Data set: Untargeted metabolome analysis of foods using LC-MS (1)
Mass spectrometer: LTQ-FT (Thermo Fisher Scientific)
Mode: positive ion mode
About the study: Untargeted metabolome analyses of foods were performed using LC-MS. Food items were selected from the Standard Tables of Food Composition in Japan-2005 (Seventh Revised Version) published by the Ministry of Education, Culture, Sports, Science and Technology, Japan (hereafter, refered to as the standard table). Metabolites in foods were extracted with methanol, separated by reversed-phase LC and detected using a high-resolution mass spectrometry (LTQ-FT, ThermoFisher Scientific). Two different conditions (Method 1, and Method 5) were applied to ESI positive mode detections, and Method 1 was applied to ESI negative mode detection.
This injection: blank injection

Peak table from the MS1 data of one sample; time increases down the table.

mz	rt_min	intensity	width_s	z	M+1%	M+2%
552.418	30.63	2.6e3	7	-	-	-
789.198	30.75	3.8e3	13	-	-	-
552.446	30.75	3.3e3	6	-	-	-
424.959	30.75	2.5e3	19	-	-	-
690.547	30.78	5.1e3	36	-	-	-
613.822	30.78	5.0e3	26	-	-	-
1381.043	30.78	2.5e3	19	-	-	-
249.206	30.84	2.5e3	38	-	-	-
392.287	30.88	3.2e3	84	-	-	-
394.602	30.94	2.5e3	39	-	-	-
552.437	31.01	3.1e3	26	-	-	-
613.811	31.16	5.2e3	26	-	-	-
789.171	31.16	3.8e3	32	-	-	-
552.428	31.16	3.6e3	22	-	-	-
424.949	31.16	3.3e3	17	-	-	-
1381.003	31.16	3.1e3	34	-	-	-
394.594	31.16	3.0e3	13	-	-	-
690.527	31.19	5.6e3	28	-	-	-
613.796	31.22	4.4e3	9	-	-	-
394.602	31.31	2.8e3	20	-	-	-
690.539	31.34	5.3e3	47	-	-	-
613.818	31.34	5.0e3	15	-	-	-
789.186	31.34	3.7e3	9	-	-	-
242.035	31.43	2.5e3	28	-	-	-
394.588	31.50	2.6e3	32	-	-	-
690.514	31.62	5.6e3	28	-	-	-
613.791	31.62	5.6e3	17	-	-	-
552.414	31.62	3.6e3	24	-	-	-
394.583	31.62	2.5e3	17	-	-	-
789.157	31.65	3.8e3	30	-	-	-
424.938	31.65	3.2e3	28	-	-	-
249.206	31.71	2.4e3	37	-	-	-
690.526	31.81	5.4e3	34	-	-	-
789.170	31.81	3.7e3	36	-	-	-
552.427	31.81	3.3e3	34	-	-	-
424.947	31.81	2.9e3	17	-	-	-
394.593	31.81	2.7e3	26	-	-	-
325.210	31.87	2.6e3	23	-	-	-
613.801	32.04	4.4e3	6	-	-	-
613.805	32.18	4.9e3	46	-	-	-
325.210	32.18	2.5e3	24	-	-	-
249.206	32.21	2.7e3	14	-	-	-
789.157	32.35	3.8e3	20	-	-	-
552.414	32.35	3.1e3	34	-	-	-
690.508	32.38	4.7e3	28	-	-	-
424.935	32.38	2.5e3	10	-	-	-
394.581	32.45	2.8e3	16	-	-	-
690.494	32.48	4.3e3	18	-	-	-
613.772	32.48	3.7e3	15	-	-	-
789.132	32.48	3.1e3	12	-	-	-
690.484	32.51	3.7e3	12	-	-	-
613.760	32.51	3.7e3	19	-	-	-
613.793	32.58	4.5e3	11	-	-	-
690.515	32.58	4.5e3	15	-	-	-
690.525	32.69	4.3e3	17	-	-	-
613.804	32.69	4.1e3	19	-	-	-
552.425	32.69	2.7e3	23	-	-	-
436.341	32.80	4.8e3	499	1	30	-
392.287	32.80	3.7e3	152	-	-	-
394.590	32.83	2.7e3	17	-	-	-
613.852	32.94	4.1e3	11	-	-	-
789.233	32.94	3.2e3	11	-	-	-
552.469	32.94	2.8e3	9	-	-	-
249.206	32.97	3.0e3	44	-	-	-
690.569	33.01	4.9e3	17	-	-	-
613.841	33.01	4.6e3	15	-	-	-
552.459	33.01	3.3e3	13	-	-	-
424.968	33.01	2.5e3	47	-	-	-
613.827	33.12	4.7e3	27	-	-	-
690.550	33.12	4.6e3	16	-	-	-
789.199	33.12	3.6e3	17	-	-	-
552.447	33.12	3.1e3	39	-	-	-
690.562	33.29	3.8e3	27	-	-	-
690.542	33.35	5.5e3	20	-	-	-
613.818	33.35	5.5e3	36	-	-	-
789.186	33.35	4.0e3	31	-	-	-
552.438	33.35	3.8e3	40	-	-	-
424.955	33.35	2.8e3	33	-	-	-
613.802	33.42	5.3e3	8	-	-	-
690.524	33.42	5.0e3	8	-	-	-
552.425	33.42	3.3e3	8	-	-	-
789.166	33.45	3.5e3	9	-	-	-
613.828	33.48	3.1e3	11	-	-	-
392.287	33.60	3.0e3	9	-	-	-
424.938	33.66	2.7e3	22	-	-	-
1380.962	33.66	2.7e3	18	-	-	-
613.827	33.69	4.2e3	9	-	-	-
424.962	33.69	2.8e3	26	-	-	-
789.143	33.79	3.8e3	16	-	-	-
690.496	33.82	3.5e3	7	-	-	-
613.777	33.82	3.0e3	7	-	-	-
394.588	33.85	2.6e3	37	-	-	-
392.287	33.94	3.8e3	47	-	-	-
436.341	33.98	4.4e3	121	1	25	-
613.816	33.98	4.2e3	12	-	-	-
552.436	33.98	2.8e3	16	-	-	-
249.206	33.98	2.7e3	28	-	-	-
789.146	34.01	3.9e3	24	-	-	-
690.506	34.04	5.3e3	14	-	-	-
394.580	34.04	2.9e3	24	-	-	-
424.933	34.04	2.9e3	22	-	-	-
424.945	34.08	3.0e3	14	-	-	-
613.785	34.15	5.1e3	30	-	-	-
552.408	34.15	3.4e3	28	-	-	-
690.493	34.18	4.7e3	10	-	-	-
789.131	34.18	3.4e3	12	-	-	-
552.398	34.18	3.1e3	16	-	-	-
242.035	34.18	2.7e3	10	-	-	-
690.516	34.31	5.1e3	43	-	-	-
789.158	34.31	3.5e3	14	-	-	-
552.415	34.31	3.4e3	33	-	-	-
424.938	34.31	2.9e3	22	-	-	-
394.585	34.38	2.9e3	16	-	-	-
394.589	34.41	3.0e3	77	-	-	-
552.423	34.41	2.7e3	20	-	-	-
424.943	34.41	2.5e3	94	-	-	-
613.799	34.48	4.5e3	45	-	-	-
613.813	34.48	3.0e3	16	-	-	-
690.536	34.51	3.2e3	10	-	-	-
789.181	34.51	2.7e3	14	-	-	-
613.825	34.58	4.6e3	16	-	-	-
690.550	34.58	4.5e3	26	-	-	-
789.197	34.58	3.3e3	20	-	-	-
552.445	34.58	2.9e3	25	-	-	-
613.805	34.69	4.7e3	10	-	-	-
325.210	34.69	2.5e3	29	-	-	-
249.206	34.79	2.6e3	66	-	-	-
1380.984	34.82	2.8e3	29	-	-	-
789.194	34.85	2.8e3	10	-	-	-
613.813	35.13	4.6e3	12	-	-	-
552.432	35.13	3.1e3	35	-	-	-
789.177	35.17	3.4e3	33	-	-	-
613.787	35.27	4.5e3	19	-	-	-
552.409	35.27	3.1e3	20	-	-	-
613.805	35.37	4.4e3	10	-	-	-
394.593	35.37	2.5e3	29	-	-	-
690.518	35.44	4.9e3	39	-	-	-
436.341	35.44	4.1e3	106	-	-	-
690.503	35.47	4.6e3	37	-	-	-
613.798	35.51	4.3e3	45	-	-	-
789.161	35.51	3.3e3	33	-	-	-
552.420	35.51	2.9e3	39	-	-	-
1380.995	35.58	2.7e3	19	-	-	-
552.435	35.67	2.6e3	8	-	-	-
613.786	35.71	4.1e3	26	-	-	-
249.206	35.74	2.6e3	24	-	-	-
249.206	35.84	2.6e3	43	-	-	-
690.543	35.88	4.6e3	20	-	-	-
613.818	35.88	4.6e3	27	-	-	-
424.947	35.95	2.9e3	27	-	-	-
424.963	35.98	3.1e3	15	-	-	-
613.830	36.09	4.9e3	15	-	-	-
789.203	36.09	3.8e3	17	-	-	-
552.445	36.09	3.6e3	31	-	-	-
1381.017	36.12	2.5e3	37	-	-	-
394.596	36.16	2.7e3	9	-	-	-
690.533	36.19	5.1e3	17	-	-	-
613.811	36.19	4.8e3	9	-	-	-
789.177	36.19	3.9e3	17	-	-	-
552.430	36.19	3.3e3	23	-	-	-
325.210	36.19	2.5e3	15	-	-	-
789.213	36.30	2.8e3	12	-	-	-
613.838	36.36	3.6e3	16	-	-	-
552.468	36.36	2.8e3	22	-	-	-
789.232	36.40	3.6e3	9	-	-	-
690.526	36.52	5.2e3	12	-	-	-
613.803	36.52	4.6e3	12	-	-	-
552.424	36.52	2.9e3	14	-	-	-
249.206	36.56	2.8e3	18	-	-	-
789.201	36.59	3.5e3	26	-	-	-
394.611	36.59	2.5e3	20	-	-	-
613.833	36.62	4.4e3	8	-	-	-
552.448	36.62	3.2e3	24	-	-	-
690.540	36.66	5.4e3	26	-	-	-
613.817	36.66	4.9e3	48	-	-	-
789.187	36.66	3.8e3	54	-	-	-
690.550	36.69	5.0e3	32	-	-	-
613.827	36.69	4.5e3	18	-	-	-
1381.053	36.69	2.8e3	18	-	-	-
424.960	36.72	2.6e3	14	-	-	-
690.524	36.82	5.3e3	34	-	-	-
613.801	36.82	5.0e3	38	-	-	-
394.596	36.82	2.7e3	34	-	-	-
789.155	36.96	3.6e3	10	-	-	-
789.171	37.03	4.0e3	22	-	-	-
424.945	37.03	2.9e3	20	-	-	-
1381.012	37.03	2.6e3	14	-	-	-
613.808	37.06	5.2e3	20	-	-	-
436.341	37.23	2.8e3	30	-	-	-
690.509	37.29	5.5e3	42	-	-	-
424.929	37.29	2.5e3	12	-	-	-
1380.988	37.36	2.8e3	28	-	-	-
613.762	37.39	4.6e3	12	-	-	-
789.122	37.39	3.0e3	12	-	-	-
613.800	37.46	4.2e3	12	-	-	-
613.776	37.56	4.9e3	26	-	-	-
552.401	37.56	3.2e3	24	-	-	-
394.579	37.56	3.1e3	18	-	-	-
424.929	37.56	2.6e3	22	-	-	-
690.501	37.59	5.3e3	12	-	-	-
